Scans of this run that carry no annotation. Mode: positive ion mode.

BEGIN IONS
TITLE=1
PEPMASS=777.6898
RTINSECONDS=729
95.1007 20
101.0871 16
111.0960 20
135.1420 21
147.9629 18
177.1490 17
184.1103 33
229.1821 17
271.1977 16
279.2765 18
297.2499 19
307.2730 16
334.3689 17
337.3382 16
463.4230 21
465.4361 32
465.4678 17
467.4565 27
475.4186 25
479.4193 22
501.4088 17
519.4570 23
519.5502 16
523.4182 38
539.4444 17
575.6021 24
576.6000 33
577.6274 18
597.5919 37
638.6102 19
721.6083 21
746.7466 17
773.7349 21
774.7378 32
775.7262 58
777.6915 100
END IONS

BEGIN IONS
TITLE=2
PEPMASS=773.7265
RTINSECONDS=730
67.0874 11
111.1337 12
139.1679 12
184.1050 99
191.1044 15
195.0381 11
197.1158 12
215.2199 13
268.2005 11
291.2459 21
311.3118 15
312.3163 12
314.3331 14
319.2749 11
335.2892 11
337.2581 13
337.3344 14
337.3893 12
338.3339 13
339.3538 13
355.1526 11
491.4274 11
497.4084 13
517.4326 22
575.6062 14
576.6071 18
577.5988 13
612.5840 12
616.6388 12
661.7145 11
757.6898 16
766.4982 12
769.7084 24
771.7144 100
771.9680 11
773.7220 40
END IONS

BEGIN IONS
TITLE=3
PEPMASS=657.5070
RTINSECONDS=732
81.0692 5
122.1016 5
137.1323 5
147.1176 5
153.1262 7
158.0980 4
195.0969 6
223.0373 5
224.2651 6
227.1321 6
229.0836 4
234.2282 5
277.2151 5
295.2734 6
299.2479 5
317.2121 9
319.2229 13
335.2588 5
339.3469 4
345.2517 4
370.2722 4
373.2344 8
374.2443 6
424.4817 5
489.3994 4
511.1400 5
520.4628 4
550.3345 5
570.4842 6
596.4743 5
615.5292 5
618.4140 6
654.4359 5
654.5833 5
655.5052 4
657.5065 100
END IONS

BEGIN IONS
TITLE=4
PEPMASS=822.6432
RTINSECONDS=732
143.1042 8
152.1143 8
164.0166 7
165.1282 7
170.1134 8
173.1317 8
184.0714 13
209.0751 7
222.1535 10
253.1499 7
283.3419 7
313.2765 10
339.2846 9
367.3022 7
391.2947 8
392.2547 9
417.3446 7
493.3871 7
508.3932 12
523.3631 10
566.8341 7
577.2796 9
577.6475 9
586.3996 7
600.4863 8
601.5244 10
617.5161 7
621.4219 7
628.6013 17
646.5996 10
686.1102 9
751.5289 9
753.5370 7
815.8241 8
819.6111 13
822.6446 100
END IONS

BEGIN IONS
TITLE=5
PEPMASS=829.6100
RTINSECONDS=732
124.9962 9
149.0893 10
184.0671 11
184.0921 14
233.2303 9
255.1591 10
257.1380 12
264.2667 14
319.2274 11
322.2148 9
483.3832 10
511.4547 10
531.3808 9
533.3926 10
545.3514 9
570.3322 12
586.5007 9
616.5998 9
617.1133 9
628.6050 12
639.5000 10
643.5178 15
649.5247 10
751.8136 10
760.4791 33
762.4827 9
763.5779 10
769.4558 9
769.5054 11
796.5439 11
825.5869 13
825.6453 15
826.5931 21
827.5167 10
827.6018 94
829.6089 100
END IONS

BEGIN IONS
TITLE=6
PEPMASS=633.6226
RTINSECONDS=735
103.9314 19
124.1357 14
127.1687 15
161.1586 19
165.1428 15
165.1607 15
215.2142 20
222.2086 18
227.1823 18
239.1911 22
239.2280 16
265.3256 22
278.3058 16
293.2592 18
295.2825 18
309.3293 15
313.3312 27
319.2832 24
321.2950 16
341.3648 33
349.3031 16
351.3151 18
375.3337 15
435.5017 18
439.4792 20
452.4687 15
522.9548 17
536.5905 15
578.3353 27
591.5818 17
617.6203 15
630.6498 16
630.6855 17
631.6080 100
631.6614 16
633.6240 85
END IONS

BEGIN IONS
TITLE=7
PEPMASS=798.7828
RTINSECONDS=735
135.1464 26
151.1748 25
171.1345 25
173.2206 25
183.1713 48
184.1060 47
184.1709 32
227.1680 84
263.2853 42
264.3177 86
279.2805 25
282.3278 31
313.3318 43
337.3369 31
339.3533 54
483.4567 100
485.4719 30
505.4394 57
507.4530 46
523.4543 46
524.4623 39
525.4766 24
576.6058 27
590.6905 25
591.6072 30
601.1508 25
602.6963 95
603.6453 28
619.6414 57
620.7115 49
735.6411 26
762.7252 30
795.6979 35
795.7131 45
795.7891 25
796.7291 90
END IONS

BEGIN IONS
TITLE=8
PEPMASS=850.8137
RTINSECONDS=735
77.1006 10
121.1458 11
122.1303 9
163.1789 10
169.1835 9
173.1866 9
184.1104 13
209.9965 10
247.2888 12
251.1973 10
253.1958 10
265.3016 33
266.3012 12
293.2466 10
295.3133 11
311.3185 9
313.3174 11
315.3495 10
334.7801 10
339.3131 10
339.3516 100
340.3562 26
357.3640 18
358.2731 11
385.3752 12
427.5049 9
559.4730 10
579.5215 9
662.4210 9
732.4793 10
780.6908 23
782.7125 10
810.7954 10
848.8094 33
848.9346 9
850.8250 18
END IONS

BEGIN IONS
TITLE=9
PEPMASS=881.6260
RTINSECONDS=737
118.0820 9
123.1094 10
161.1314 10
167.9780 9
175.0722 9
184.8881 9
205.1038 11
206.1557 14
244.2121 11
265.2503 12
273.1746 12
325.1107 11
339.2944 14
340.2946 16
340.3511 10
357.2971 9
358.3011 9
381.1516 12
432.1075 9
503.3731 11
571.5892 12
575.5025 9
603.5280 16
610.3794 9
676.5092 12
694.4907 9
728.4763 11
766.2696 10
807.6491 9
822.6401 9
823.6506 9
825.6224 10
878.6749 11
879.4731 9
879.5986 15
881.6305 100
END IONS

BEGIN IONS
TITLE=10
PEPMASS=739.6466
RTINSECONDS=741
79.1145 13
95.1002 12
120.1048 18
120.9897 12
137.1298 14
146.0208 13
149.1607 14
158.0149 18
164.0390 100
185.1137 15
186.1741 16
190.0734 15
245.2737 13
260.2940 12
270.7147 15
279.2895 15
297.9991 15
301.2683 13
327.2839 13
331.2949 15
342.3425 14
365.3497 13
430.4961 18
439.3061 16
487.4207 15
575.6207 54
583.5607 12
597.5939 26
601.6305 21
618.6213 14
620.6553 12
695.5939 27
697.6047 33
735.6118 12
736.4478 12
736.7270 12
END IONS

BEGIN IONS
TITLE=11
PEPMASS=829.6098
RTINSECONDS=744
86.0918 13
124.0839 13
147.1098 12
158.1573 12
189.1122 15
247.2313 15
251.1979 14
252.2576 14
452.3763 13
462.3581 15
507.4279 15
536.4540 14
547.3702 12
572.4824 15
573.3625 12
607.4600 12
613.4864 15
647.6042 16
649.4974 13
659.4429 19
700.6168 13
760.5834 13
761.4813 13
762.4929 15
775.4967 13
783.5721 13
809.5926 13
809.6435 13
825.5790 42
825.8842 14
826.0212 13
826.5241 18
826.5767 21
826.7984 14
827.5996 100
829.6052 79
END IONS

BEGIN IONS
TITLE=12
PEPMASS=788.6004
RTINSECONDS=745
87.0415 8
97.0619 8
111.1132 6
119.0820 7
132.1015 8
137.1317 7
146.9772 13
163.9978 6
184.0714 100
185.0715 6
199.1882 7
227.1311 7
233.2353 7
237.1068 6
239.2359 6
245.1353 7
285.2343 6
351.2131 9
493.3808 6
501.4809 6
509.5526 6
531.3605 12
541.4057 7
615.4969 9
624.6743 7
643.4419 9
648.5044 13
649.5025 11
650.4978 8
651.5356 6
784.5689 7
785.5802 25
785.7047 7
786.5953 26
786.6938 8
788.6043 13
END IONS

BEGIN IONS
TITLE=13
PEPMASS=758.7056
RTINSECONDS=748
110.1196 3
122.9932 5
124.1224 4
135.1390 3
169.1913 4
175.1650 7
184.1056 100
185.1086 8
186.1083 3
200.9829 4
225.0807 7
243.2546 5
275.2531 3
281.1043 5
284.8275 3
299.1151 7
321.2997 4
359.0897 5
415.2907 3
425.4481 3
441.4446 4
446.3746 3
463.4237 3
464.4213 4
465.4441 4
509.3152 3
564.7002 3
578.6606 3
631.5918 3
726.6694 4
738.6099 4
755.6906 6
756.7093 3
756.7463 4
756.8317 3
758.7039 10
END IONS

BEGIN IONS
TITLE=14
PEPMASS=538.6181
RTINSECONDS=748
93.0826 5
99.0902 4
109.1184 5
110.0904 5
123.1387 6
135.1344 4
177.8140 7
237.0499 6
239.1912 4
243.1616 5
244.8013 4
252.3165 24
253.3192 6
254.2884 4
254.3146 4
257.2548 6
261.2754 7
264.3172 100
265.3228 18
270.3016 7
282.3318 36
283.3393 5
284.3419 6
299.3619 4
426.4082 5
453.4758 4
490.5857 4
491.5313 4
491.5930 4
517.5498 5
520.6016 11
535.5768 4
536.5749 5
536.7085 8
538.6123 5
END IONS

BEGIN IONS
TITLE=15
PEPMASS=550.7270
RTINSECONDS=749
101.0872 12
177.1428 17
184.9330 12
185.1658 14
210.2328 10
252.3140 15
253.3192 8
256.3150 12
264.3304 17
271.3158 12
296.3084 12
313.1523 14
327.2640 12
334.2457 12
338.1936 17
339.2254 18
350.7085 11
355.2504 8
364.4255 13
373.0223 13
407.4161 11
432.3691 10
438.4048 9
509.5204 13
522.5776 9
529.6273 11
531.5919 11
547.5765 14
547.6295 11
548.4539 11
548.5005 10
548.6089 23
550.7274 100
END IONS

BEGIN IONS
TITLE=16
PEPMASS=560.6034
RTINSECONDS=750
61.9335 9
101.0890 9
103.9657 6
124.1067 7
153.1955 8
163.0999 6
185.0517 10
192.0977 10
197.0393 8
282.3328 6
285.0384 6
302.3337 6
305.2444 7
361.7390 7
377.2881 7
384.3839 9
395.8653 5
412.4225 8
423.3054 6
445.3620 7
471.5207 7
503.4939 5
506.0980 5
515.4401 10
540.5620 5
544.6882 7
557.4284 7
557.5865 5
557.6349 6
557.6804 11
558.3981 7
558.5132 6
558.6072 7
558.6656 7
560.6025 100
END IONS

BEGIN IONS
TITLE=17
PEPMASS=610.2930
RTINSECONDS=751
74.9697 8
102.8837 8
137.1567 8
147.0874 26
149.0707 23
150.0720 11
167.0847 20
221.1227 29
222.1261 9
239.1356 45
239.2118 8
241.1393 11
253.3150 9
264.3182 15
265.0671 8
267.0451 23
281.1013 12
285.0611 24
286.0630 21
297.1581 9
299.1157 34
300.1177 21
301.1159 11
303.0975 9
345.0367 15
355.1338 100
356.1354 24
357.1343 16
373.1580 11
401.0618 11
402.0548 8
403.0736 8
415.1160 24
416.1003 13
419.0747 22
420.0702 13
END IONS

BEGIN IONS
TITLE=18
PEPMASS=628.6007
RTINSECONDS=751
89.0752 8
94.9909 6
109.1187 7
141.1859 5
147.1389 7
153.1483 7
157.9711 6
169.1958 6
177.1432 5
229.1845 6
240.2861 6
265.2386 5
282.3256 5
313.3286 14
314.3401 7
337.3338 10
355.3534 13
369.4241 6
390.7233 5
451.5540 6
495.7963 5
507.2917 6
519.8705 5
560.6028 100
561.6030 51
561.6692 11
562.6084 12
563.6072 11
569.0811 6
575.6121 6
578.7922 6
587.6405 5
625.6813 8
625.7592 5
626.6477 5
626.7572 5
END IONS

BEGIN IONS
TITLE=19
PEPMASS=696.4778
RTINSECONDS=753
139.1179 6
150.1248 7
162.9053 7
197.1541 7
204.1684 8
211.9559 5
279.2304 7
282.2714 7
291.1913 13
308.2874 8
331.1784 6
337.1999 9
369.3584 6
381.4007 5
383.3218 11
384.3344 8
410.8592 9
444.3376 6
447.3850 7
466.3212 6
488.8355 6
559.6570 9
559.8640 5
560.5007 100
561.5048 24
582.9710 7
598.4845 8
625.4756 7
630.5802 7
632.5576 7
633.4904 5
654.2969 6
692.6484 6
693.4752 5
693.5485 6
694.6322 11
END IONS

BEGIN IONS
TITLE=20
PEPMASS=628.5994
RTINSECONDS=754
313.3296 8
355.3490 8
560.6000 100
560.7038 5
561.6037 44
562.6065 15
563.6123 3
576.9745 3
END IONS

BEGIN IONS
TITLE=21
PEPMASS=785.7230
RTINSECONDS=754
104.1233 10
124.1039 10
147.0078 10
151.1396 9
164.0374 11
184.0676 9
184.1050 100
184.1432 9
185.1057 17
200.1594 10
211.1288 9
213.1413 9
313.3367 10
317.2802 9
339.3585 12
452.3093 11
466.4510 9
479.4209 8
483.4384 9
492.4451 9
504.3260 10
560.6044 15
561.5932 11
577.6146 11
599.6384 9
601.6100 9
611.5703 13
645.6190 9
721.5876 9
723.6386 17
748.7484 11
781.7052 9
782.6944 16
783.7104 83
784.2027 9
785.7246 95
END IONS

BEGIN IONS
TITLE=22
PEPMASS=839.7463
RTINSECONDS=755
87.0562 12
144.1085 8
213.1587 11
227.1688 9
233.0641 10
244.1468 8
252.9253 11
262.0937 10
271.2027 9
272.1890 14
339.3549 22
407.4213 10
511.4901 8
532.5054 11
543.4632 10
545.4847 12
557.4867 11
560.4603 9
585.5636 10
597.6036 9
602.5270 9
605.5906 12
613.5835 16
626.5713 12
632.7271 10
644.7340 9
655.6012 16
657.6259 12
719.6183 9
772.7315 9
779.8214 12
782.7165 9
837.7052 9
837.7480 9
837.8903 11
839.7478 100
END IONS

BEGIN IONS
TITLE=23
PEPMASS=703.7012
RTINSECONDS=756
87.0549 7
108.0410 7
133.1058 9
153.0775 6
174.8334 6
177.9039 9
178.1400 7
184.1061 100
185.1115 17
191.2253 10
205.2639 10
224.1716 6
282.3263 8
292.3142 7
293.2531 7
298.3408 6
326.3364 6
331.2461 8
335.2796 11
341.3556 7
355.1450 7
366.4012 8
374.4246 8
457.3699 7
461.5532 7
503.5611 9
544.6143 7
560.6134 8
561.5900 8
633.6092 17
640.6319 6
641.7136 6
686.5359 6
689.7746 7
701.6984 8
703.6982 12
END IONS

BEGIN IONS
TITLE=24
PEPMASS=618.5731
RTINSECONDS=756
80.9586 12
121.1194 9
189.2291 11
234.1902 15
241.1380 11
249.3069 12
252.2063 9
258.1544 8
265.2264 8
283.3092 12
289.0586 14
299.1139 10
301.1080 12
306.3397 14
338.3942 7
359.1236 11
386.4449 11
400.4552 10
409.9193 8
420.4799 10
465.4923 8
469.4252 11
515.6061 8
528.5793 9
535.1724 7
543.5894 13
560.6091 100
561.6072 26
562.6698 8
565.5029 8
573.4446 9
582.8807 7
584.4561 9
586.5101 14
588.6304 9
616.2532 9
END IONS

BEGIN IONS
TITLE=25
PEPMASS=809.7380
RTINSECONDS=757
87.0590 17
119.1045 13
121.1506 16
131.1161 17
147.0068 19
163.1490 15
178.1647 17
184.1081 100
185.1086 28
186.1089 16
228.1738 13
263.2757 17
264.3218 16
279.2794 15
339.2851 15
367.3091 14
433.3798 15
456.3182 20
465.5245 18
489.4679 13
491.4492 13
494.4772 15
495.4724 14
505.3853 16
507.4521 23
531.4653 15
536.4772 16
537.4724 18
587.3990 14
601.6356 13
603.6365 14
637.6033 16
750.6561 18
751.6637 16
806.7194 18
809.7340 39
END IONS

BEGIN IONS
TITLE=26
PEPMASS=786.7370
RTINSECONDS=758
69.9758 6
111.1043 8
115.1323 8
120.9859 6
153.9272 7
164.0402 6
169.0384 6
170.9436 6
173.1785 8
181.1991 6
184.1059 100
227.1650 11
272.2363 8
291.2884 8
296.0341 6
319.2666 7
337.3270 6
439.4635 9
469.4396 6
491.4590 8
503.4259 7
512.4418 6
529.4449 7
560.6016 19
560.6719 6
561.6005 6
577.6069 7
578.6514 6
579.6375 10
599.6049 7
725.6555 6
755.0101 6
775.5342 8
783.7106 57
784.7147 29
786.7308 45
END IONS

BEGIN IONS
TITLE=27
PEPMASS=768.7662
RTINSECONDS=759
99.0927 15
121.1194 15
137.1290 14
141.1154 25
148.0111 14
164.0344 15
184.1058 100
201.1996 15
203.2188 15
226.9964 17
233.0718 14
239.2861 13
247.2549 15
263.2872 17
275.2625 14
277.2881 15
279.2799 23
313.3568 18
333.2649 23
353.3323 21
371.2920 14
439.4574 13
453.4423 26
455.4560 14
467.4313 14
489.4019 13
495.4578 25
523.5497 13
560.5981 19
575.5867 14
576.6068 16
578.6268 15
591.6034 27
627.6531 25
766.6816 16
766.7402 13
END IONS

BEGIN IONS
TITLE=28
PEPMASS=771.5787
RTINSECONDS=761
96.0856 13
111.1140 10
115.0776 11
123.1122 12
140.1026 13
143.1021 11
147.0142 12
148.1178 10
164.0090 11
173.1205 11
184.0739 88
185.0817 11
196.1374 10
233.1365 12
256.9121 11
264.2476 11
304.7249 10
319.2238 12
339.2970 11
341.3020 16
355.2689 10
446.3363 10
477.4076 11
496.3976 10
560.5013 17
575.5027 16
577.5233 13
591.4942 16
613.4802 16
673.4962 10
725.4728 16
729.4243 10
752.6163 11
768.5599 15
769.5707 44
771.5770 100
END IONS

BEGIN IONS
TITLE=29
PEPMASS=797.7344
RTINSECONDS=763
91.0701 18
125.1192 22
184.1048 30
185.1037 20
199.1863 21
203.1650 18
227.1714 23
264.3163 40
339.3651 21
340.3474 21
385.3292 17
477.4161 19
483.4470 21
489.4384 17
515.4769 18
557.1490 18
560.5280 22
560.6113 34
561.6140 24
589.6167 19
591.7717 21
599.6127 23
611.5707 20
612.5853 36
621.7073 30
633.6031 17
726.6922 19
735.6022 24
736.6102 32
761.8677 18
763.7345 18
782.7997 29
783.7859 28
795.6635 19
795.7528 31
797.7415 100
END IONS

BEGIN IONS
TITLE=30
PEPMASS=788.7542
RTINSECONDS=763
109.1290 7
134.1243 6
166.0873 7
184.1060 100
185.1148 7
204.1751 6
211.1319 7
240.2906 8
265.3154 7
279.2125 6
293.3051 9
333.3092 7
341.3714 7
353.3388 7
441.3159 6
505.4578 10
515.4670 7
531.4680 8
545.5861 6
560.5969 7
577.6387 7
597.5358 6
600.6257 7
616.6882 6
734.1660 7
748.6298 9
757.7762 6
773.9379 7
784.7131 12
785.7286 39
785.8411 7
786.6265 8
786.7347 48
786.8255 7
786.8718 9
788.7509 19
END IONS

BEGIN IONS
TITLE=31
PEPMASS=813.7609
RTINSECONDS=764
118.1059 12
129.0611 14
147.8154 10
158.1566 15
184.1054 100
185.1080 27
185.1384 16
189.1307 15
208.0397 21
216.9675 11
233.1600 11
239.1264 13
265.3214 10
279.2815 11
291.2479 12
313.3490 10
323.3624 14
477.4669 13
491.4805 11
495.5233 11
496.4913 17
497.4724 11
500.6523 11
511.9832 10
529.4574 14
534.4783 12
542.0379 10
551.6005 10
603.6583 12
611.5971 12
633.6912 11
641.6130 16
809.7454 18
810.7434 23
811.7541 47
813.7561 54
END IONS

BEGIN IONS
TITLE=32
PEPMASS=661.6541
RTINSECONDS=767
79.0647 6
109.1206 6
120.0848 5
175.1835 7
203.1704 6
244.2139 7
252.3047 7
264.3169 16
265.3151 6
278.2870 6
280.3162 6
293.2740 6
295.2520 6
319.2827 5
320.2887 5
321.3000 14
322.3094 7
335.2061 6
337.3388 6
339.3537 6
347.3215 5
371.8984 6
375.3164 10
379.3385 5
384.4200 7
386.3050 5
541.2106 6
590.6978 6
591.6027 14
592.5982 6
592.6369 6
597.4962 7
657.7249 6
658.7510 7
659.6419 100
661.6558 25
END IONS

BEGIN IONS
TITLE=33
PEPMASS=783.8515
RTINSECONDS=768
86.1230 17
106.9838 18
109.1375 24
123.1363 19
123.1624 18
124.1321 17
147.0342 59
169.1820 17
171.1636 21
183.2280 17
183.9392 18
184.1376 100
227.2054 27
243.2971 17
317.3227 18
452.5408 22
467.5355 22
493.5631 16
530.5559 16
575.7150 24
575.8046 17
576.7105 24
578.7304 22
597.6861 17
598.7026 33
598.7653 20
599.7139 17
599.7844 17
601.7239 25
613.6926 22
717.7924 17
721.7394 20
748.8737 17
780.8181 23
781.8399 39
783.8564 94
END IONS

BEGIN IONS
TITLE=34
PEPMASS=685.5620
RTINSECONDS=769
81.0787 8
90.9885 7
133.1084 9
153.1123 6
153.1566 9
187.1786 8
293.2300 7
300.3469 6
306.2604 7
316.0194 7
317.2634 9
347.3254 8
371.4313 7
385.3290 8
422.4219 13
439.4216 7
442.0802 7
511.5032 7
552.4323 13
553.4476 9
557.4537 9
560.6003 28
608.5197 9
609.5270 7
617.6145 8
619.6684 8
627.7463 8
637.9337 9
670.6766 6
681.6759 9
682.7012 9
683.6498 7
683.7017 15
683.7849 8
683.8629 8
685.5648 100
END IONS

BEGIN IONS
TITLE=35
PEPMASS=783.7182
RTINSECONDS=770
107.1010 9
124.1090 27
124.9590 8
125.0124 9
125.1125 9
147.0102 24
184.1069 100
210.1322 8
213.1469 13
217.2434 8
227.1662 15
264.3158 12
265.3205 8
291.2494 12
307.1413 8
325.3216 8
383.4036 8
467.4497 11
481.4429 13
488.7371 11
510.4830 9
577.6204 14
597.5936 15
598.6011 9
599.6058 33
600.6052 14
715.6511 11
721.6130 10
722.6194 10
723.6184 9
723.7579 9
725.6651 12
749.7720 9
780.7026 19
781.7097 27
783.7177 78
END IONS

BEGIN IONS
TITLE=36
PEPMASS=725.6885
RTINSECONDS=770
69.8845 10
147.0066 16
147.0425 7
200.1525 8
313.3568 7
364.2097 6
377.3318 7
394.3452 6
398.4243 7
504.5533 6
535.4130 7
542.5889 35
563.5771 9
576.6019 8
591.6479 7
601.5850 6
605.6484 6
607.6618 7
629.7153 7
655.5374 7
659.6414 19
660.6506 8
661.6425 7
666.6003 10
667.2712 7
667.5982 14
667.7129 7
685.5628 100
685.7102 11
686.5663 34
706.5857 8
722.5336 7
722.6030 8
723.7471 7
723.8040 7
725.6921 11
END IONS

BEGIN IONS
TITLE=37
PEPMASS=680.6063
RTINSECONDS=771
157.1140 10
184.1128 9
263.2951 13
264.3183 14
308.1708 8
311.2356 11
312.3906 10
364.2485 8
383.4031 15
385.4158 9
399.3561 9
425.4374 10
439.2914 14
446.8426 9
494.1548 9
495.3555 100
495.4402 9
496.3643 30
497.3719 16
547.4322 9
551.4312 98
552.4349 38
553.4369 14
591.6036 9
607.0167 9
607.5048 73
607.5899 10
608.5116 38
609.5010 15
614.5782 10
640.6949 9
663.5735 66
664.5779 41
665.5784 11
665.6255 9
676.6677 10
END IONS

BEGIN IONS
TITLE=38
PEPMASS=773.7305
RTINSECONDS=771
71.9845 7
86.1081 9
109.0939 9
110.0903 12
111.1089 12
123.1370 8
125.1506 7
132.1278 7
161.1113 9
177.1340 9
183.9806 8
184.1076 100
185.1096 8
197.1193 7
273.2359 7
276.2511 7
277.2830 8
319.2872 10
321.2961 7
333.2690 7
335.2887 8
374.0381 7
475.4408 10
479.4608 7
491.4230 10
491.4640 7
515.4208 13
518.4974 7
575.6135 9
576.6082 8
591.6207 9
619.6304 7
769.7618 14
770.7477 8
771.7185 67
773.7319 85
END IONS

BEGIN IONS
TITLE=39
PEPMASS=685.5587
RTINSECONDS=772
87.0584 2
135.1201 2
153.1141 2
239.1843 2
300.3421 2
380.3755 2
383.2048 3
390.3937 2
405.3629 2
435.9510 2
493.5505 2
495.3524 2
496.3613 4
497.3643 3
498.3748 2
499.4998 2
552.4374 2
553.4284 5
554.4363 2
556.5176 2
561.6319 2
570.1871 2
586.3983 2
604.8984 2
608.4915 2
609.5099 7
617.6224 7
630.7358 2
662.6801 2
664.5885 3
665.6671 2
668.7556 2
672.9344 2
683.6498 2
683.7078 2
685.5574 100
END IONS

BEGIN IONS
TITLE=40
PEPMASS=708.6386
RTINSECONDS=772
83.0940 14
117.1052 13
139.1102 15
158.9874 21
165.1935 16
174.1817 16
184.1074 37
255.2237 13
336.2722 13
415.8041 16
423.3090 14
439.2816 19
440.2819 12
440.3053 16
456.3238 12
495.3528 53
496.3611 15
535.5855 16
549.8126 13
551.4288 78
552.4274 49
553.4299 17
590.6643 14
592.6221 13
607.5013 100
607.6004 13
607.6788 13
608.4988 34
609.5136 17
641.6016 13
662.6749 14
663.5681 73
664.5825 43
665.6773 13
705.7075 14
705.7585 21
END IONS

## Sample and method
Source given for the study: Homo sapiens
Instrument: maXis
Preparation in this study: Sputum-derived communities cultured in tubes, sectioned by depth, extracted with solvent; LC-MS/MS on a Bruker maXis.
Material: sputum culture section
Treatment: tobramycin
Project: 3D WinCF Tubes
